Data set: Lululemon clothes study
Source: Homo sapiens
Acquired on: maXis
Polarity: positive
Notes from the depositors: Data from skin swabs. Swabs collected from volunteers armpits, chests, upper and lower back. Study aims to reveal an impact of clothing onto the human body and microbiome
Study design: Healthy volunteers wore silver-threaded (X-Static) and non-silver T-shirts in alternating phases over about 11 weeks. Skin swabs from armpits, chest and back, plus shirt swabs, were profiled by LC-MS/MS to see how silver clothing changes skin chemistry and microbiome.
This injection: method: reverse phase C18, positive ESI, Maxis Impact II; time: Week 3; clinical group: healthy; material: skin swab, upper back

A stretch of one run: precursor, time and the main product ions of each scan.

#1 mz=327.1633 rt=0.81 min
107.0901;24%, 110.0741;18%, 130.0854;22%, 144.1026;23%, 156.0731;53%, 157.0789;25%, 159.0806;29%, 170.0905;21%, 176.1034;26%, 182.0836;28%, 183.0622;23%, 183.1008;20%, 185.0462;32%, 185.0787;22%, 190.0589;20%, 266.1384;19%, 292.0995;26%, 293.0192;20%, 310.1324;28%, 311.1508;23%, 317.6658;31%, 327.1670;100%

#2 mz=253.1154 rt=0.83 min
97.0651;27%, 106.0312;17%, 111.0812;21%, 139.0528;23%, 140.0517;21%, 140.0800;7%, 140.9866;28%, 149.0946;16%, 163.0788;9%, 168.0523;26%, 173.0456;16%, 177.0717;17%, 181.0609;25%, 188.1088;21%, 199.1703;17%, 205.0191;20%, 217.0998;6%, 230.0454;16%, 253.1154;100%

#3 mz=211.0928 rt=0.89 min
89.0522;23%, 101.0607;22%, 107.0817;16%, 109.0276;25%, 120.0823;20%, 149.0591;50%, 152.0932;28%, 153.0944;15%, 165.0531;22%, 166.1063;27%, 169.0193;12%, 175.0950;20%, 175.1793;26%, 181.0824;9%, 195.1190;52%, 196.1939;28%, 211.0945;100%

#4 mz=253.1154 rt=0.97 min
87.9712;20%, 93.0712;16%, 120.0824;21%, 131.0819;16%, 139.0778;18%, 160.0766;17%, 166.0879;17%, 167.1423;15%, 175.0661;9%, 175.1082;15%, 191.0840;9%, 207.1158;15%, 212.2360;13%, 214.0152;11%, 235.0853;21%, 235.1060;18%, 236.0803;13%, 236.1293;16%, 240.1551;15%, 247.0114;13%, 251.0876;15%, 253.1177;100%

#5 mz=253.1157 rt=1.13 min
120.0781;22%, 151.0685;21%, 166.0526;17%, 166.0853;54%, 166.1655;23%, 170.0540;23%, 177.0639;30%, 193.0812;23%, 197.0403;39%, 207.1119;20%, 234.0165;21%, 235.1084;37%, 236.0713;46%, 236.1141;22%, 253.1181;100%

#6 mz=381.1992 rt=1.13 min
105.0718;25%, 111.0876;25%, 142.0670;20%, 150.0105;21%, 156.0727;28%, 162.0759;25%, 165.0533;21%, 188.0702;100%, 188.0953;32%, 189.0689;43%, 201.1568;21%, 205.0193;28%, 205.0976;66%, 205.1534;33%, 209.0830;23%, 223.1034;22%, 250.1514;21%, 252.0778;25%, 271.9492;22%, 361.1488;23%, 362.1524;22%, 366.1731;22%

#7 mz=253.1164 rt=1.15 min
120.0815;31%, 166.0767;20%, 166.0867;27%, 175.0900;31%, 187.9889;28%, 189.0991;21%, 207.1149;27%, 207.1608;18%, 219.1354;15%, 224.0504;16%, 235.0292;21%, 235.1070;18%, 237.1114;39%, 253.1147;100%

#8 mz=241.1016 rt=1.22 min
85.0282;8%, 93.0712;10%, 123.1171;17%, 156.0755;14%, 180.0761;12%, 183.0920;16%, 198.1513;12%, 211.9313;11%, 215.0184;12%, 222.9573;10%, 225.0228;20%, 225.1423;15%, 229.1009;19%, 241.1025;100%

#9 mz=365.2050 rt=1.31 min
118.0635;8%, 143.1131;8%, 145.0877;8%, 146.0606;22%, 169.1201;7%, 171.0654;7%, 183.1015;16%, 188.0694;100%, 189.0725;27%, 205.0601;7%, 205.0966;100%, 205.1416;7%, 205.1701;11%, 206.1000;9%, 207.0877;8%, 233.0787;9%, 246.1231;7%, 255.1173;8%, 283.1087;9%, 299.1764;9%, 314.1043;8%, 349.1428;7%

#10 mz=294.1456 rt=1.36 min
114.0964;15%, 136.0738;13%, 143.0988;12%, 165.0914;13%, 180.0653;15%, 181.0528;15%, 181.0822;11%, 183.0980;100%, 204.0876;17%, 206.1040;19%, 219.0524;10%, 253.0065;18%, 254.9806;17%, 257.0294;19%, 258.1417;26%, 269.1449;15%, 277.1116;14%, 292.0852;17%

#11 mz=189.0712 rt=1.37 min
109.0691;21%, 117.0508;15%, 117.0724;21%, 118.0635;22%, 143.0845;14%, 143.1036;12%, 143.1203;13%, 144.0832;21%, 145.0853;14%, 145.9069;14%, 146.0588;100%, 147.0571;30%, 147.0879;20%, 160.0739;16%, 162.0072;16%, 169.0166;22%, 170.0547;23%, 170.0901;12%, 189.0726;47%

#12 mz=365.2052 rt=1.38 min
125.1206;15%, 146.0248;14%, 146.0537;17%, 156.0730;16%, 159.0879;15%, 180.0788;16%, 183.0959;30%, 188.0698;98%, 189.0736;40%, 190.0723;15%, 205.0972;100%, 206.0669;17%, 206.0988;26%, 224.0471;16%, 251.0149;15%, 251.0955;18%, 253.1112;18%, 307.0852;18%, 328.8612;19%, 329.1682;21%, 336.1018;19%, 349.1468;17%
